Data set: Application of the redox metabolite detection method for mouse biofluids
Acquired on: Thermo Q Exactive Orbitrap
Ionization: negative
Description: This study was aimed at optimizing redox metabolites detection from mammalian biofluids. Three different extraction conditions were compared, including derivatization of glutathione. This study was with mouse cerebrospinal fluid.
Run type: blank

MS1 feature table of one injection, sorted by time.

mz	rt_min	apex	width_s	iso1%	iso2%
191.129	10.10	1.7e4	33	-	-
94.038	10.10	1.6e4	10	-	-
224.948	10.10	1.6e4	9	-	-
275.936	10.10	1.2e4	17	-	-
132.868	10.10	1.1e4	9	-	-
212.075	10.13	2.1e4	19	-	-
280.237	10.13	2.1e4	7	-	-
282.911	10.13	2.0e4	6	-	-
89.043	10.13	1.9e4	28	-	-
207.139	10.13	1.9e4	37	-	-
152.044	10.13	1.7e4	36	-	-
196.011	10.13	1.7e4	18	-	-
353.201	10.13	1.6e4	7	-	-
310.902	10.13	1.4e4	12	-	-
140.035	10.13	1.2e4	20	-	-
221.118	10.17	2.7e4	15	-	-
114.020	10.17	2.1e4	30	-	-
197.155	10.17	1.9e4	22	-	-
255.901	10.17	1.6e4	23	-	-
313.931	10.17	1.6e4	9	-	-
136.017	10.17	1.5e4	28	-	-
239.129	10.17	1.2e4	28	-	-
296.883	10.21	2.7e4	10	-	-
224.028	10.21	2.0e4	8	-	-
80.012	10.21	1.6e4	35	-	-
164.035	10.21	1.5e4	11	-	-
376.861	10.21	1.4e4	9	-	-
291.895	10.21	1.3e4	11	-	-
313.079	10.21	1.3e4	20	-	-
235.134	10.21	1.2e4	7	-	-
155.947	10.24	2.2e4	96	-	-
94.977	10.24	2.0e4	21	-	-
123.009	10.24	1.7e4	18	-	-
120.996	10.24	1.3e4	18	-	-
440.861	10.24	1.3e4	5	-	-
460.848	10.24	1.3e4	19	-	-
238.949	10.24	1.2e4	11	-	-
165.997	10.28	2.2e4	32	-	-
166.066	10.28	1.7e4	41	-	-
278.881	10.28	1.7e4	15	-	-
